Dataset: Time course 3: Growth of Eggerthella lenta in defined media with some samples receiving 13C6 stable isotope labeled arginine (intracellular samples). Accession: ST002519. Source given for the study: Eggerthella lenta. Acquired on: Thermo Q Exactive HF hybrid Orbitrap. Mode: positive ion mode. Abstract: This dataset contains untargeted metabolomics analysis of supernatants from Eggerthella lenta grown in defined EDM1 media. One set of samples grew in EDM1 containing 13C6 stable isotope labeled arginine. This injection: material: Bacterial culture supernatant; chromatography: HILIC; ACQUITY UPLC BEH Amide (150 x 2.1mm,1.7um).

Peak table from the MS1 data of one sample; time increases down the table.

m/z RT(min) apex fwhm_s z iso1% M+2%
196.1529 6.62 8.3e4 12 - - -
74.0925 6.62 7.2e4 5 - - -
308.8586 6.62 6.2e4 7 - - -
160.1333 6.62 4.6e4 7 - - -
160.0310 6.62 3.9e4 20 - - -
218.0843 6.62 3.2e4 35 - - -
239.1495 6.62 3.2e4 13 - - -
310.8558 6.63 2.6e4 4 - - -
60.0446 6.64 2.8e5 3 - - -
198.1768 6.64 2.4e5 22 - - -
231.1028 6.64 6.1e4 24 - - -
88.0886 6.64 2.7e4 11 - - -
149.0234 6.67 3.1e4 7 - - -
92.0369 6.69 2.5e5 6 - - -
60.0576 6.69 5.8e4 10 - - -
214.1358 6.69 4.4e4 4 - - -
78.0421 6.69 3.7e4 3 - - -
60.0446 6.70 2.4e5 8 - - -
196.1615 6.70 2.3e5 51 - - -
95.0492 6.70 1.8e5 4 - - -
196.1559 6.70 8.1e4 14 - - -
214.1197 6.70 7.3e4 4 - - -
216.0737 6.70 5.7e4 12 - - -
241.2280 6.70 4.5e4 43 - - -
228.2332 6.70 3.0e4 7 - - -
88.0216 6.70 2.9e4 25 - - -
214.0534 6.71 6.0e4 12 - - -
214.0317 6.72 2.5e5 6 - - -
83.0604 6.72 1.0e5 24 - - -
179.0643 6.72 2.8e4 31 - - -
112.0950 6.72 2.8e4 22 - - -
196.1196 6.73 5.1e4 15 - - -
145.1085 6.73 5.0e4 4 - - -
195.1225 6.73 4.7e4 19 - - -
180.1499 6.73 4.4e4 15 - - -
101.0710 6.73 3.7e4 38 - - -
198.1598 6.73 3.7e4 32 - - -
88.0887 6.73 3.6e4 5 - - -
289.8900 6.73 3.2e4 7 - - -
184.1336 6.73 3.0e4 15 - - -
196.9432 6.73 2.9e4 21 - - -
74.0850 6.74 8.1e4 13 - - -
74.0927 6.74 6.7e4 6 - - -
437.1633 6.74 2.8e4 46 - - -
145.9546 6.74 2.8e4 6 - - -
276.8972 6.75 2.8e4 8 - - -
173.2013 6.75 2.6e4 11 - - -
254.1609 6.76 9.8e4 4 - - -
75.1024 6.76 3.2e4 8 - - -
74.1084 6.77 7.4e4 6 - - -
214.1261 6.77 4.3e4 6 - - -
100.0774 6.77 2.7e4 6 - - -
133.0318 6.78 2.7e4 8 - - -
102.1278 6.79 3.0e5 21 - - -
214.1484 6.79 2.9e5 13 - - -
95.0492 6.79 1.8e5 6 - - -
145.1701 6.79 1.7e5 65 - - -
214.0355 6.79 1.3e5 3 - - -
205.0977 6.79 1.0e5 2 - - -
188.0707 6.79 4.3e4 2 - - -
201.9762 6.79 3.5e4 11 - - -
190.1231 6.79 3.3e4 11 - - -
169.1447 6.79 3.2e4 39 - - -
73.9175 6.79 2.6e4 19 - - -
140.1072 6.79 2.6e4 17 - - -
88.0757 6.80 1.7e5 4 - - -
126.1026 6.80 1.1e5 22 - - -
231.1028 6.80 5.7e4 4 - - -
195.1234 6.80 3.4e4 6 - - -
120.1035 6.82 2.4e5 12 - - -
196.1803 6.82 1.7e5 30 - - -
214.1325 6.82 5.0e4 7 - - -
143.1180 6.82 4.7e4 21 - - -
170.1175 6.82 3.6e4 54 - - -
628.3842 6.82 2.8e4 11 - - -
87.0441 6.82 2.7e4 9 - - -
223.0545 6.82 2.7e4 11 - - -
75.0935 6.83 8.9e4 34 - - -
184.1812 6.83 7.4e4 38 - - -
200.0742 6.83 4.5e4 29 - - -
215.1088 6.83 4.4e4 17 - - -
146.0599 6.83 3.0e4 12 - - -
214.1454 6.85 2.9e5 3 - - -
252.0454 6.85 2.2e5 6 - - -
209.1020 6.85 1.1e5 5 - - -
74.0602 6.85 1.0e5 5 - - -
112.8957 6.85 9.8e4 3 - - -
117.1387 6.85 9.8e4 69 - - -
74.1004 6.85 8.3e4 5 - - -
330.8240 6.85 4.4e4 5 - - -
268.8547 6.85 4.2e4 3 - - -
139.9148 6.85 3.5e4 4 - - -
79.9897 6.85 3.2e4 8 - - -
208.1698 6.85 2.7e4 5 - - -
122.9245 6.86 5.7e4 3 - - -
213.9748 6.86 3.9e4 35 - - -
159.0264 6.86 2.8e4 5 - - -
172.1442 6.87 3.3e4 15 - - -
101.1074 6.88 2.6e5 11 - - -
85.0761 6.88 1.8e5 17 - - -
196.1560 6.88 5.9e4 5 - - -
144.1132 6.88 3.8e4 62 - - -
142.1341 6.88 3.3e4 27 - - -
215.0757 6.88 2.7e4 8 - - -
111.0918 6.89 2.4e5 31 - - -
60.0446 6.89 2.3e5 11 - - -
88.0757 6.89 1.8e5 4 - - -
215.1052 6.89 1.0e5 16 - - -
170.1289 6.89 7.6e4 52 - - -
226.1558 6.89 6.9e4 3 - - -
154.1340 6.89 5.6e4 29 - - -
198.1962 6.89 5.4e4 14 - - -
198.1940 6.89 4.1e4 12 - - -
186.1961 6.89 3.6e4 39 - - -
115.1231 6.90 1.9e5 9 - - -
132.1044 6.90 4.0e4 12 - - -
169.1701 6.90 3.6e4 9 - - -
167.1292 6.90 3.6e4 6 - - -
303.8842 6.90 3.1e4 10 - - -
78.0422 6.91 4.7e4 15 - - -
214.2048 6.92 4.1e4 20 - - -
182.1653 6.93 7.2e4 26 - - -
196.1516 6.93 5.6e4 37 - - -
182.9617 6.93 2.8e4 6 - - -
100.1121 6.94 2.0e5 44 - - -
232.0275 6.94 6.8e4 4 - - -
372.9786 6.94 5.0e4 6 - - -
129.1217 6.94 3.0e4 22 - - -
153.1024 6.94 2.6e4 23 - - -
92.0370 6.95 2.0e5 12 - - -
196.1559 6.95 6.6e4 13 - - -
198.1237 6.95 4.6e4 40 - - -
98.0713 6.96 1.2e5 6 - - -
171.1128 6.96 4.2e4 5 - - -
213.8673 6.96 3.3e4 6 - - -
214.1483 6.98 2.6e5 13 - - -
127.0867 6.98 7.4e4 39 - - -
174.9532 6.98 6.6e4 15 - - -
117.0658 6.98 2.7e4 11 - - -
214.1517 6.99 7.7e4 5 - - -
92.0369 7.01 1.7e5 3 - - -
184.1336 7.01 2.9e4 29 - - -
161.0264 7.01 2.7e4 7 - - -
95.0604 7.01 2.6e4 28 - - -
73.0761 7.02 2.0e5 5 - - -
198.1768 7.02 1.8e5 5 - - -
113.1074 7.02 1.6e5 27 - - -
142.0976 7.02 5.6e4 23 - - -
289.8899 7.02 3.3e4 11 - - -
132.1044 7.02 3.0e4 11 - - -
96.0808 7.02 3.0e4 31 - - -
174.1129 7.02 2.8e4 34 - - -
102.1278 7.03 2.1e5 20 - - -
83.0604 7.03 1.1e5 14 - - -
200.1641 7.03 3.1e4 36 - - -
105.0448 7.04 1.3e5 25 - - -
60.0639 7.04 9.0e4 21 - - -
236.9387 7.04 8.0e4 22 - - -
156.1497 7.04 5.8e4 28 - - -
157.0973 7.04 4.0e4 69 - - -
220.1704 7.04 3.6e4 26 - - -
174.9573 7.04 3.1e4 15 - - -
276.8972 7.04 2.6e4 15 - - -
294.8633 7.04 2.6e4 24 - - -
214.0705 7.05 2.9e5 11 - - -
111.0918 7.05 2.8e5 22 - - -
214.0299 7.05 2.0e5 5 - - -
197.1681 7.05 5.7e4 11 - - -
168.1381 7.05 2.9e4 7 - - -
228.2321 7.05 2.7e4 9 - - -
60.0446 7.06 1.9e5 11 - - -
214.1390 7.06 5.9e4 7 - - -
109.0761 7.06 4.8e4 51 - - -
159.0267 7.06 3.2e4 6 - - -
193.9298 7.06 3.0e4 31 - - -
143.1543 7.06 3.0e4 46 - - -
85.0761 7.07 1.4e5 24 - - -
230.0854 7.07 2.9e4 4 - - -
214.1088 7.09 2.3e5 18 - - -
229.1552 7.09 5.6e4 6 - - -
214.0327 7.10 2.4e5 11 - - -
241.2282 7.10 3.5e4 8 - - -
204.1234 7.12 1.9e5 3 - - -
198.1769 7.12 1.5e5 19 - - -
98.0713 7.12 1.2e5 6 - - -
190.1230 7.12 2.7e4 9 - - -
199.9878 7.12 2.6e4 13 - - -
237.0865 7.12 6.3e4 3 - - -
196.1207 7.12 4.3e4 11 - - -
95.0492 7.13 1.7e5 10 - - -
214.1191 7.13 1.2e5 17 - - -
214.0568 7.13 8.6e4 12 - - -
214.1294 7.13 4.9e4 7 - - -
214.1234 7.15 7.7e4 4 - - -
213.9690 7.15 3.3e4 10 - - -
196.1876 7.15 3.2e4 20 - - -
196.1442 7.15 2.8e4 6 - - -
214.2120 7.15 2.7e4 10 - - -
214.0637 7.16 1.1e5 12 - - -
105.0699 7.19 9.1e4 37 - - -
113.9638 7.19 8.8e4 20 - - -
216.0749 7.19 5.2e4 4 - - -
123.9644 7.19 3.8e4 29 - - -
200.0743 7.19 3.5e4 10 - - -
159.0266 7.19 3.3e4 18 - - -
234.9563 7.19 2.7e4 4 - - -
95.0492 7.20 2.0e5 7 - - -
88.0757 7.20 1.7e5 4 - - -
98.0713 7.20 1.1e5 10 - - -
104.0707 7.20 1.1e5 33 - - -
62.0602 7.20 9.0e4 8 - - -
196.2203 7.20 4.5e4 17 - - -
60.0446 7.21 1.8e5 9 - - -
196.1561 7.21 5.3e4 17 - - -
168.9197 7.21 3.4e4 23 - - -
214.1466 7.22 2.4e5 27 - - -
212.9398 7.22 3.5e4 29 - - -
90.0550 7.23 2.1e5 9 - - -
88.0758 7.23 1.8e5 5 - - -
214.0671 7.23 1.6e5 13 - - -
84.0809 7.23 1.1e5 33 - - -
119.0855 7.23 4.3e4 10 - - -
214.0293 7.24 1.9e5 13 - - -
114.0663 7.24 1.3e5 130 - - -
214.0531 7.24 6.1e4 16 - - -
214.1327 7.24 4.1e4 5 - - -
70.0652 7.25 3.1e5 7 - - -
97.9688 7.25 1.3e5 12 - - -
104.0707 7.25 1.1e5 19 - - -
74.0853 7.25 3.1e4 5 - - -
106.0864 7.27 2.4e5 21 - - -
214.0346 7.27 2.2e5 7 - - -
214.0498 7.27 4.5e4 4 - - -
74.1085 7.27 3.8e4 14 - - -
214.0425 7.28 3.7e4 13 - - -
60.0576 7.28 2.8e4 31 - - -
187.0580 7.29 1.2e5 4 - - -
165.0758 7.29 3.0e4 3 - - -
101.1074 7.31 1.8e5 14 - - -
74.0602 7.31 1.2e5 13 - - -
197.1680 7.31 5.8e4 21 - - -
158.0194 7.32 3.7e4 26 - - -
73.0761 7.34 1.4e5 7 - - -
119.0856 7.34 3.8e4 14 - - -
214.1300 7.34 3.6e4 8 - - -
263.8998 7.34 3.3e4 30 - - -
314.8502 7.34 3.3e4 27 - - -
70.0653 7.36 2.8e5 8 - - -
95.0492 7.36 2.0e5 5 - - -
88.0758 7.36 1.6e5 8 - - -
138.0552 7.37 1.5e5 4 - - -
214.1498 7.38 1.4e5 5 - - -
74.0922 7.38 2.7e4 6 - - -
95.0492 7.39 1.7e5 7 - - -
214.1122 7.39 1.6e5 3 - - -
215.0805 7.41 6.5e4 9 - - -
213.9689 7.41 2.8e4 12 - - -
214.0670 7.42 9.9e4 3 - - -
215.1047 7.44 6.6e4 9 - - -
90.0550 7.45 1.6e5 7 - - -
88.0758 7.45 1.5e5 17 - - -
198.1769 7.45 1.4e5 10 - - -
84.0809 7.45 1.3e5 11 - - -
64.0160 7.45 9.3e4 17 - - -
122.0812 7.45 7.2e4 39 - - -
214.1268 7.45 4.8e4 15 - - -
214.2105 7.45 4.0e4 4 - - -
194.1179 7.46 3.1e5 45 - - -
196.1657 7.46 2.9e5 10 - - -
214.0704 7.46 2.2e5 6 - - -
214.1123 7.46 1.4e5 5 - - -
231.1109 7.46 9.5e4 11 - - -
214.0603 7.46 7.2e4 12 - - -
214.1223 7.46 6.7e4 11 - - -
139.0502 7.46 2.9e4 6 - - -
90.9767 7.52 8.6e4 12 - - -
214.1189 7.52 7.0e4 3 - - -
215.1046 7.52 6.2e4 9 - - -
80.9479 7.52 4.4e4 14 - - -
214.1410 7.52 3.7e4 5 - - -
214.0301 7.54 1.7e5 9 - - -
73.0761 7.54 1.6e5 8 - - -
196.1551 7.54 4.4e4 10 - - -
146.0925 7.55 1.0e5 4 - - -
119.0855 7.55 3.9e4 12 - - -
111.0918 7.56 2.1e5 3 1 6 -
136.0619 7.56 1.5e5 148 - - -
85.0761 7.56 7.9e4 9 - - -
470.8122 7.56 5.7e4 5 - - -
487.8386 7.56 5.4e4 5 - - -
214.0465 7.56 3.5e4 5 - - -
214.2037 7.56 3.2e4 26 - - -
220.1685 7.56 2.6e4 18 - - -
70.0653 7.57 2.3e5 7 - - -
100.1121 7.57 1.7e5 134 - - -
84.0809 7.57 1.5e5 18 - - -
60.0446 7.57 1.3e5 13 - - -
198.1769 7.57 1.2e5 5 - - -
136.0758 7.57 1.1e5 62 - - -
105.0700 7.57 1.0e5 20 - - -
89.1073 7.57 6.6e4 27 - - -
116.0900 7.57 5.0e4 36 - - -
139.0503 7.57 3.8e4 4 - - -
214.1361 7.57 3.3e4 4 - - -
214.0400 7.57 3.1e4 4 - - -
70.0652 7.60 2.7e5 4 - - -
64.0160 7.60 1.2e5 9 - - -
331.8872 7.60 3.9e4 10 - - -
69.0448 7.60 2.6e4 11 - - -
213.1239 7.60 2.6e4 13 - - -
353.8691 7.61 3.0e4 9 - - -
381.8701 7.61 2.6e4 20 - - -
90.9767 7.63 2.8e5 4 - - -
73.0761 7.63 1.2e5 5 - - -
198.1767 7.63 1.1e5 3 - - -
215.1050 7.63 7.3e4 6 - - -
281.9047 7.63 2.8e4 4 - - -
214.0670 7.65 1.7e5 5 - - -
252.0453 7.68 2.9e4 15 - - -
162.1125 7.69 2.0e5 7 - - -
95.0492 7.69 2.0e5 13 - - -
218.1522 7.69 7.1e4 12 - - -
218.9200 7.69 2.9e4 10 - - -
158.9642 7.70 2.6e5 7 - - -
70.0652 7.70 2.4e5 4 - - -
90.0550 7.70 1.9e5 8 - - -
104.0707 7.70 1.6e5 11 - - -
92.0369 7.70 1.1e5 9 - - -
214.1294 7.70 5.9e4 5 - - -
230.0853 7.70 4.2e4 40 - - -
141.0658 7.70 2.7e4 19 - - -
634.8778 7.70 2.6e4 5 - - -
185.1146 7.70 2.6e4 11 - - -
430.9140 7.71 1.7e5 6 - - -
146.1177 7.71 6.8e4 6 - - -
362.9264 7.72 2.7e5 5 - - -
143.0817 7.72 2.4e5 120 1 9 -
64.0159 7.72 2.2e5 9 - - -
294.9390 7.72 1.7e5 7 - - -
73.0761 7.72 1.4e5 7 - - -
498.9017 7.72 8.8e4 6 - - -
243.9425 7.72 8.2e4 9 - - -
566.8895 7.72 6.4e4 5 - - -
508.8574 7.72 4.9e4 6 - - -
165.0636 7.72 4.3e4 6 - - -
198.1951 7.72 4.2e4 6 - - -
214.2106 7.72 3.3e4 7 - - -
139.0477 7.72 3.3e4 7 - - -
311.9296 7.72 2.8e4 5 - - -
160.1162 7.72 2.6e4 32 - - -
181.0946 7.72 2.6e4 6 - - -
121.0875 7.72 2.6e4 14 - - -
198.1767 7.74 1.6e5 5 - - -
216.9230 7.74 9.2e4 7 - - -
372.8817 7.74 8.4e4 9 - - -
440.8697 7.74 7.4e4 8 - - -
306.8948 7.74 4.3e4 21 - - -
304.8944 7.75 1.9e5 15 - - -
250.1778 7.75 4.2e4 15 - - -
184.8894 7.75 3.5e4 7 - - -
198.1236 7.75 3.3e4 16 - - -
374.8831 7.75 2.8e4 9 - - -
97.9687 7.76 7.5e4 3 - - -
162.9071 7.76 4.7e4 24 - - -
164.9300 7.76 4.6e4 20 - - -
218.0843 7.76 2.8e4 66 - - -
650.3971 7.76 2.6e4 5 - - -
214.1088 7.77 3.1e5 7 - - -
214.0334 7.77 2.8e5 20 - - -
95.0492 7.77 2.4e5 10 - - -
107.9669 7.77 1.1e5 33 - - -
197.1675 7.77 8.5e4 9 - - -
196.1558 7.77 8.0e4 9 - - -
119.0855 7.77 5.3e4 4 - - -
196.1874 7.77 4.8e4 6 - - -
151.0965 7.77 3.4e4 5 - - -
223.0544 7.77 3.3e4 5 - - -
198.1767 7.78 1.9e5 5 - - -
105.0448 7.78 1.5e5 19 - - -
195.3994 7.78 3.5e4 7 - - -
74.0851 7.78 3.0e4 18 - - -
538.8002 7.78 2.8e4 5 - - -
214.0672 7.79 1.9e5 6 - - -
88.0757 7.79 1.8e5 7 - - -
200.0742 7.79 4.2e4 11 - - -
214.1477 7.80 2.6e5 8 - - -
60.0446 7.80 2.3e5 8 - - -
159.0266 7.80 4.4e4 18 - - -
236.9064 7.80 4.0e4 45 - - -
168.9197 7.80 3.8e4 6 - - -
195.1225 7.81 4.8e4 16 - - -
173.1284 7.81 3.5e4 47 - - -
209.0922 7.81 3.0e4 21 - - -
73.0761 7.83 1.5e5 8 - - -
60.0639 7.83 7.1e4 43 - - -
239.1494 7.83 3.4e4 12 - - -
215.1049 7.84 1.0e5 5 - - -
78.0420 7.84 4.3e4 4 - - -
214.0704 7.86 3.0e5 15 - - -
314.8502 7.86 5.4e4 60 - - -
